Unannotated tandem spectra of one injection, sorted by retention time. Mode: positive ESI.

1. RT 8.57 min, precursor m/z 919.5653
    Ion m/z  height [%]
   477.2603          13
   506.2664          17
   518.2262          11
   535.2331          11
   563.2609          19
   578.2863          43
   579.2874          13
   591.2578          29
   622.2771          31
   623.2814          19
   901.5501          22
   902.5538          22
   903.5551          10
   919.5645         100

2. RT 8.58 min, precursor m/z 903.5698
    Ion m/z  height [%]
   515.2425          28
   520.2458          42
   575.2633          69
   576.2638          29
   606.2842          28
   623.2475          17
   660.2911          16
   661.3008          98
   662.3039          46
   885.5596          20
   886.5676          20
   900.5441          17
   901.5481          27
   903.5694         100

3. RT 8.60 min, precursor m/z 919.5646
    Ion m/z  height [%]
   477.2614          11
   506.2616          13
   518.2299          15
   535.2352          11
   563.2656          19
   578.2870          40
   579.2889          13
   591.2614          28
   592.2659          14
   622.2780          31
   623.2794          16
   901.5533          23
   902.5598          24
   919.5638         100

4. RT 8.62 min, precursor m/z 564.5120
    Ion m/z  height [%]
    95.0518           1
   121.0692           1
   133.0725           1
   142.1314           3
   224.1824           1
   284.2816           1
   311.2836           1
   464.3853           1
   561.4058           1
   561.5255           1
   562.4037           1
   562.4650           2
   562.4973           3
   564.5126         100

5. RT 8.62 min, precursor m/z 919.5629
    Ion m/z  height [%]
   477.2604           9
   506.2632          14
   535.2277           9
   536.2419          10
   563.2645          14
   578.2856          31
   579.2914          10
   591.2581          32
   592.2606          14
   604.2667          11
   622.2783          24
   901.5537          23
   902.5616          18
   919.5626         100

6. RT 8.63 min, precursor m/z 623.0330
    Ion m/z  height [%]
   329.9467           7
   331.9411           9
   351.9462           8
   393.9616          24
   413.9677          11
   415.9650          11
   455.9831          17
   475.9877          22
   477.9856          35
   540.0045          85
   541.0034          10
   558.0144          33
   620.7051          13
   623.0319         100

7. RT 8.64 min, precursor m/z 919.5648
    Ion m/z  height [%]
   506.2629          13
   518.2271          10
   536.2402          10
   563.2633          19
   578.2877          42
   579.2936          12
   591.2593          46
   592.2626          18
   622.2809          25
   623.2814          11
   677.2969          12
   901.5551          23
   902.5599          20
   919.5633         100

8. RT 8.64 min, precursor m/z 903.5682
    Ion m/z  height [%]
   460.2235          12
   492.2499          13
   519.2385          17
   520.2438          58
   521.2461          16
   575.2643          25
   576.2667          11
   606.2846          45
   607.2870          20
   661.3022          19
   662.3042          10
   885.5576          14
   886.5677          18
   903.5698         100

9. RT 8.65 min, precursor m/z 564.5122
    Ion m/z  height [%]
   121.0713           2
   142.1315           3
   283.2507           1
   284.2810           2
   312.3150           1
   464.3802           1
   536.5181           1
   546.5152           1
   548.5081           1
   561.4064           2
   561.5269           1
   562.3992           1
   562.4688           3
   564.5134         100

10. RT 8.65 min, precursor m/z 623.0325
    Ion m/z  height [%]
   331.9435          13
   351.9488           7
   393.9627          13
   413.9700          11
   415.9680          11
   455.9828          16
   457.9780           8
   475.9890          22
   477.9847          34
   540.0053          87
   541.0069          11
   558.0143          33
   620.7068          12
   623.0309         100

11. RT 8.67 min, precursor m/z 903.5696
    Ion m/z  height [%]
   460.2207          12
   492.2473          12
   519.2358          18
   520.2440          56
   521.2482          17
   548.2745          11
   575.2651          13
   606.2834          52
   607.2865          20
   635.2908          11
   885.5606          13
   886.5675          22
   887.5651           9
   903.5692         100

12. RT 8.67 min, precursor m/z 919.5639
    Ion m/z  height [%]
   477.2577          10
   506.2652           9
   563.2629          14
   578.2873          30
   579.2909          10
   591.2599          52
   592.2631          20
   604.2673          10
   622.2787          24
   623.2797          11
   677.3002          16
   901.5534          17
   902.5566          13
   919.5632         100

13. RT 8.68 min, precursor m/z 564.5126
    Ion m/z  height [%]
   109.0696           1
   121.0717           1
   142.1333           2
   231.1918           1
   284.2838           2
   311.2829           1
   450.3689           1
   464.3856           1
   536.5151           1
   561.3600           1
   561.5216           1
   562.4625           2
   562.5092           3
   564.5123         100

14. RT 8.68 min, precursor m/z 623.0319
    Ion m/z  height [%]
   289.9310           7
   331.9413          10
   351.9497           9
   393.9644          19
   413.9705          18
   415.9652          17
   455.9832          19
   475.9898          15
   477.9839          32
   540.0032          86
   541.0081          13
   558.0165          31
   620.7072          18
   623.0304         100

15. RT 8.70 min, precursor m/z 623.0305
    Ion m/z  height [%]
   331.9430          12
   351.9489           9
   373.9551           8
   393.9620          23
   413.9682          10
   415.9634          13
   455.9831          18
   475.9874          15
   477.9848          36
   540.0034          92
   541.0095          10
   558.0126          29
   620.7082          16
   623.0333         100

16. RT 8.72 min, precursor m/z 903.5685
    Ion m/z  height [%]
   460.2225          14
   492.2485          17
   519.2372          21
   520.2443          67
   521.2478          22
   548.2760          12
   575.2633          15
   606.2832          60
   607.2869          25
   635.2865          10
   885.5616          12
   886.5655          17
   887.5675          12
   903.5683         100

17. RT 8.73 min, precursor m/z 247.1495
    Ion m/z  height [%]
    83.0242           3
   107.0274          11
   124.0571         100
   125.0625           6
   148.0609          27
   165.0887           7

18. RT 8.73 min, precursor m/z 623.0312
    Ion m/z  height [%]
   331.9410          11
   351.9509          10
   393.9640          26
   413.9697          14
   415.9619          12
   455.9818          17
   457.9795           7
   475.9883          18
   477.9859          26
   540.0034         100
   541.0044          12
   558.0128          33
   620.7048          17
   623.0304         100

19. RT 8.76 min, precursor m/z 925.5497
    Ion m/z  height [%]
   541.2210          13
   542.2262          33
   551.2367          13
   592.2643          13
   597.2490          17
   627.2568          32
   628.2693          42
   629.2637          16
   683.2843          14
   907.5404          27
   908.5447          19
   909.5453          14
   922.5690          15
   925.5516         100

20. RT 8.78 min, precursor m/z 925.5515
    Ion m/z  height [%]
   527.2023           9
   539.2369          10
   542.2300          39
   592.2640          13
   593.2635          12
   597.2428          22
   627.2573          24
   628.2621          38
   683.2870          14
   684.2855           9
   907.5385          28
   908.5461          17
   922.5810           9
   925.5524         100

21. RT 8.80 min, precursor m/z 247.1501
    Ion m/z  height [%]
    65.9947           2
    83.0236           5
   107.0279          13
   124.0571         100
   125.0605          10
   148.0614          30
   149.0647           4
   165.0879          10

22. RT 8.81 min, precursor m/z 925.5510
    Ion m/z  height [%]
   527.2014          13
   539.2383          15
   542.2227          34
   543.2255          11
   551.2404          13
   597.2465          23
   598.2499          13
   627.2565          44
   628.2633          46
   629.2685          10
   683.2848          26
   907.5404          31
   908.5469          23
   925.5507         100

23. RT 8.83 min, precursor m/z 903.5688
    Ion m/z  height [%]
   460.2211          11
   492.2483          13
   515.2413          10
   519.2367          18
   520.2435          54
   521.2473          17
   575.2635          27
   576.2668          10
   606.2838          48
   607.2875          20
   661.3029          28
   662.3064          13
   886.5647          17
   903.5683         100

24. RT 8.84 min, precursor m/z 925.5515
    Ion m/z  height [%]
   527.2061          16
   539.2392          13
   542.2264          35
   551.2460           9
   592.2667           8
   597.2427          16
   627.2560          41
   628.2672          40
   629.2716          11
   683.2874          23
   684.2926          13
   907.5374          30
   908.5396          18
   925.5474         100

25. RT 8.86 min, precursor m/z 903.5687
    Ion m/z  height [%]
   460.2210          13
   492.2483          15
   519.2370          21
   520.2438          58
   521.2471          20
   548.2756          13
   575.2639          35
   576.2665          13
   606.2836          54
   607.2863          23
   661.3029          39
   662.3071          17
   886.5649          18
   903.5685         100

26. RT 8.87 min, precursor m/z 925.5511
    Ion m/z  height [%]
   527.2009          15
   542.2283          36
   543.2322          13
   551.2428          12
   597.2504          27
   627.2584          32
   628.2664          39
   629.2715          19
   657.2704          12
   683.2823          38
   684.2899          16
   907.5421          34
   908.5405          20
   925.5474         100

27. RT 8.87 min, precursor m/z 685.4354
    Ion m/z  height [%]
   221.0953           4
   282.2661          11
   284.9939           4
   300.2735           4
   325.1484           4
   359.0201           8
   630.6188           4
   648.6302           4
   666.6357           8
   667.6594           4
   668.6105           4
   683.5427           5
   683.5914           8
   685.4361         100

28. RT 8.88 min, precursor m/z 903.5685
    Ion m/z  height [%]
   460.2209          12
   492.2477          14
   515.2413          14
   519.2357          18
   520.2435          52
   521.2466          18
   575.2641          44
   576.2668          16
   606.2833          47
   607.2864          20
   661.3033          54
   662.3058          23
   886.5636          18
   903.5687         100

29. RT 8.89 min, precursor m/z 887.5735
    Ion m/z  height [%]
   459.2122           1
   515.2415           1
   533.2507           1
   575.2634           2
   576.2698           1
   592.2678           1
   593.2729           2
   594.2798           1
   827.5509           3
   828.5556           1
   869.5660           1
   885.5560           2
   887.5729         100

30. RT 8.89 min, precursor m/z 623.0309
    Ion m/z  height [%]
   289.9322           8
   331.9438          14
   347.2112           9
   393.9613          16
   413.9682          11
   415.9630          15
   455.9808          17
   475.9884          19
   477.9844          38
   540.0038          87
   541.0042          10
   558.0152          28
   620.7082          16
   623.0325         100

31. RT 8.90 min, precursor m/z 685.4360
    Ion m/z  height [%]
   123.0508           4
   282.2671          12
   648.6275           5
   666.6447           4
   667.6429           6
   682.5532           4
   683.4312           3
   683.6060           5
   685.4409         100

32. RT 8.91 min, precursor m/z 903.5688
    Ion m/z  height [%]
   492.2477          12
   515.2419          17
   519.2361          16
   520.2435          50
   521.2472          17
   548.2756          11
   575.2645          51
   576.2670          20
   606.2838          46
   607.2867          20
   661.3032          67
   662.3054          30
   886.5645          16
   903.5680         100

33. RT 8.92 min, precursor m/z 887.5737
    Ion m/z  height [%]
   515.2411           1
   533.2573           1
   575.2672           3
   576.2681           1
   592.2679           1
   593.2726           2
   594.2789           1
   827.5524           3
   828.5551           1
   829.5576           1
   855.5507           1
   869.5671           1
   885.5558           2
   887.5734         100

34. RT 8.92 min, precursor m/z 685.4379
    Ion m/z  height [%]
   282.2682           6
   300.2763           6
   666.6377           6
   682.5410           5
   682.6022           5
   683.5896          15
   685.4369         100

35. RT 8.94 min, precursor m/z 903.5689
    Ion m/z  height [%]
   460.2204          12
   492.2477          14
   515.2418          18
   519.2377          19
   520.2441          54
   521.2473          18
   575.2644          61
   576.2677          24
   606.2836          46
   607.2866          20
   661.3036          80
   662.3069          34
   886.5651          16
   903.5692         100

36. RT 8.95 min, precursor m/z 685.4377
    Ion m/z  height [%]
   109.0691           3
   265.2380           3
   277.1261           3
   553.2695           3
   599.5009           4
   666.6418          10
   682.5411           5
   683.4404           4
   683.5836          11
   685.4367         100

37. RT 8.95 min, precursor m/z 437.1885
    Ion m/z  height [%]
   100.0768           8
   179.0844           5
   181.0612           6
   237.0936           6
   265.0955           8
   295.1414           5
   335.1775           6
   435.2004           5
   435.2751          11
   437.1872         100

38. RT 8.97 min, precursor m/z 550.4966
    Ion m/z  height [%]
    95.0511           2
   123.0100           2
   128.1119           1
   133.0701           1
   149.1068           2
   296.3196           1
   307.1376           1
   491.2317           1
   547.3277           1
   547.4849           2
   548.4959           2
   550.4969         100

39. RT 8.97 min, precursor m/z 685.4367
    Ion m/z  height [%]
    90.9412           3
   282.2643           9
   283.2651           4
   300.2718           4
   666.6388           9
   667.6505           3
   683.4374           4
   683.5293           6
   683.5784           5
   683.6289           5
   685.4358         100

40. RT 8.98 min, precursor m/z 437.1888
    Ion m/z  height [%]
   100.0778           6
   123.0134           7
   124.9924           5
   209.0571           9
   209.0956           5
   435.2408           9
   437.1881         100

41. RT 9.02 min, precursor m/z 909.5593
    Ion m/z  height [%]
   517.2504           7
   576.2667          23
   577.2695          34
   578.2754           8
   593.2653           8
   594.2661           7
   661.2993           9
   662.3050          35
   663.3099          53
   664.3098          21
   905.5758          22
   906.5745          22
   907.5770           8
   909.5549         100

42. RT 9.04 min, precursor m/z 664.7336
    Ion m/z  height [%]
   136.0334           7
   352.3839          29
   353.3886           6
   356.3814           4
   437.1788           5
   495.2545           6
   646.7177           5
   661.4179           3
   662.4857           4
   662.5776           5
   664.7338         100

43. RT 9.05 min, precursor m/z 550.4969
    Ion m/z  height [%]
   123.0884           1
   128.1142           1
   133.0723           2
   135.0901           1
   137.0320           2
   298.3341           1
   363.1716           1
   547.5119           1
   548.4782           1
   548.5118           1
   550.4952         100

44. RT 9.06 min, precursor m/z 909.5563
    Ion m/z  height [%]
   516.2429          11
   521.2437          11
   575.2672          10
   576.2700          31
   577.2703          26
   607.2869           9
   608.2878          11
   661.3032           9
   662.3055          39
   663.3103          36
   664.3140          18
   905.5775          29
   906.5806          36
   909.5561         100

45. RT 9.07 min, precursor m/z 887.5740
    Ion m/z  height [%]
   459.2141           1
   473.2302           1
   515.2413           4
   516.2439           2
   533.2511           1
   547.2701           1
   575.2645          12
   576.2682           5
   593.2778           2
   827.5523           4
   828.5573           2
   869.5669           1
   885.5574           8
   887.5731         100

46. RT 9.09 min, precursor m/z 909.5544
    Ion m/z  height [%]
   520.2435           8
   521.2446           7
   522.2532           7
   575.2632           8
   576.2691          20
   577.2769          11
   607.2886           9
   608.2938          13
   662.3036          12
   663.3083          23
   664.3157          10
   905.5743          27
   906.5815          27
   909.5573         100

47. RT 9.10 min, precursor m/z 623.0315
    Ion m/z  height [%]
   289.9299           7
   331.9438          11
   351.9538           7
   393.9642          21
   413.9697          13
   415.9655          11
   455.9819          19
   475.9904          20
   477.9836          35
   540.0044          87
   541.0095          11
   558.0154          31
   620.7057           8
   623.0310         100

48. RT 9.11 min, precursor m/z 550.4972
    Ion m/z  height [%]
   107.0534           2
   121.0690           2
   128.1106           1
   154.1334           1
   181.0602           2
   195.0847           1
   196.1198           2
   231.1928           1
   257.2133           1
   270.2286           2
   547.3395           2
   550.4963         100

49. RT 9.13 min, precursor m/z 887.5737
    Ion m/z  height [%]
   459.2136           1
   473.2295           2
   515.2407           6
   516.2414           2
   547.2679           2
   575.2641          18
   576.2679           7
   577.2689           2
   593.2755           2
   827.5529           3
   828.5549           2
   869.5602           2
   885.5578          19
   887.5721         100

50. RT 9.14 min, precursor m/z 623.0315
    Ion m/z  height [%]
   289.9296           6
   331.9401           9
   351.9496           8
   353.9443           6
   393.9623          17
   413.9693          12
   415.9646          14
   455.9832          16
   475.9885          22
   477.9836          33
   540.0029          89
   541.0081          12
   558.0149          28
   623.0321         100

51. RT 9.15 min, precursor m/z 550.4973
    Ion m/z  height [%]
    80.9090           1
   109.0701           1
   128.1131           2
   149.1044           1
   177.0590           1
   189.1492           2
   201.1483           1
   298.3343           1
   547.3397           1
   548.4709           1
   548.5179           2
   550.4967         100

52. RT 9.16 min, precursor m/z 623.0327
    Ion m/z  height [%]
   289.9296           5
   331.9424           9
   351.9511           7
   393.9640          17
   413.9706          12
   415.9652           9
   455.9840          17
   475.9891          16
   477.9852          30
   540.0034          82
   541.0070           8
   558.0150          25
   620.7084           5
   623.0317         100

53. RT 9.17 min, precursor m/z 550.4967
    Ion m/z  height [%]
   107.0519           2
   133.0725           2
   161.1098           2
   298.3403           2
   550.4959         100

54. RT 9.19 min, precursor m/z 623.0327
    Ion m/z  height [%]
   331.9415           9
   351.9500           7
   393.9622          18
   413.9718           8
   415.9673           9
   455.9816          15
   457.9786           6
   475.9871          19
   477.9846          30
   478.9843           4
   540.0036          80
   541.0111           7
   558.0159          25
   623.0317         100

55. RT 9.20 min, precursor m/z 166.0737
    Ion m/z  height [%]
    83.0244           9
    84.0281           7
   107.0288          12
   123.0606          14
   124.0574         100
   125.0567           6
   150.0395           5

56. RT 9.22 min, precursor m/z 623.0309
    Ion m/z  height [%]
   289.9298           6
   331.9431           8
   351.9502           5
   353.9453           4
   393.9619          15
   413.9695          10
   415.9656          11
   455.9821          15
   475.9885          17
   477.9856          31
   540.0037          79
   541.0070           9
   558.0151          23
   623.0319         100

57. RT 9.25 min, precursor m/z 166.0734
    Ion m/z  height [%]
    83.0240          20
    95.0280           6
   107.0277          24
   108.0306           6
   109.0383           5
   123.0570          14
   124.0564         100
   125.0429           7
   125.0585          10
   148.0581           8

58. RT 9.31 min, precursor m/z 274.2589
    Ion m/z  height [%]
    70.0246           6
    88.0409          13
   102.0608           5
   148.0596           7
   230.1216           4
   254.2325           8
   256.2484          15
   272.2436           8
   274.2594         100

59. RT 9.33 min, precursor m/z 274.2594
    Ion m/z  height [%]
    88.0410           6
   106.0530          10
   230.1208           6
   230.2353           5
   256.2472          27
   274.2595         100

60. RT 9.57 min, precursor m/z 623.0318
    Ion m/z  height [%]
   289.9305           4
   331.9435           9
   351.9510           7
   393.9623          16
   413.9708          12
   415.9655          10
   455.9825          16
   457.9778           5
   475.9893          18
   477.9854          30
   540.0037          79
   541.0065           9
   558.0143          25
   623.0318         100

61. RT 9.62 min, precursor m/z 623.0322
    Ion m/z  height [%]
   289.9294           5
   331.9430          10
   351.9499           9
   393.9634          19
   413.9698          13
   415.9654          13
   455.9817          16
   457.9774           5
   475.9891          19
   477.9854          33
   540.0037          85
   541.0052          10
   558.0148          29
   623.0320         100

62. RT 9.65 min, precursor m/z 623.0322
    Ion m/z  height [%]
   289.9295           7
   331.9422          11
   351.9500           8
   393.9628          21
   413.9700          15
   415.9657          13
   455.9817          16
   457.9793           6
   475.9892          20
   477.9850          37
   540.0047          87
   541.0065          10
   558.0143          31
   623.0320         100

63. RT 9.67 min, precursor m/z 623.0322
    Ion m/z  height [%]
   289.9285           6
   331.9436          10
   351.9510           8
   393.9625          20
   413.9694          14
   415.9651          12
   455.9822          18
   457.9775           5
   475.9891          19
   477.9849          32
   540.0033          81
   541.0054          10
   558.0150          29
   623.0312         100

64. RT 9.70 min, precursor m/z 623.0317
    Ion m/z  height [%]
   289.9303           7
   331.9429          10
   351.9507           8
   393.9625          20
   413.9709          13
   415.9654          11
   455.9820          17
   457.9786           6
   475.9896          21
   477.9851          34
   540.0038          93
   541.0071          10
   558.0148          29
   623.0322         100

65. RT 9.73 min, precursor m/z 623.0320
    Ion m/z  height [%]
   289.9295           6
   331.9435          11
   351.9494           8
   393.9632          21
   413.9700          11
   415.9655          12
   455.9819          18
   457.9767           5
   475.9891          20
   477.9850          36
   540.0041          88
   541.0067           9
   558.0145          28
   623.0316         100

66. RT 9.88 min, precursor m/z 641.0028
    Ion m/z  height [%]
   540.0015          19
   602.0237         100
   622.0251          43

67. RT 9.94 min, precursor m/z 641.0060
    Ion m/z  height [%]
   602.0264         100
   603.0255          38
   622.0363          49
   623.0305          28

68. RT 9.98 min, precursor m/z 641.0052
    Ion m/z  height [%]
   602.0237         100
   603.0301          29
   622.0341          25
   641.0052          23

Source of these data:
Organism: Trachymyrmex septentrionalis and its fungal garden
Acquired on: impact HD
Latitude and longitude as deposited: 35.86 N, 78.76 W
Extract: dichloromethane:methanol 2:1
Material: fungus garden
Title: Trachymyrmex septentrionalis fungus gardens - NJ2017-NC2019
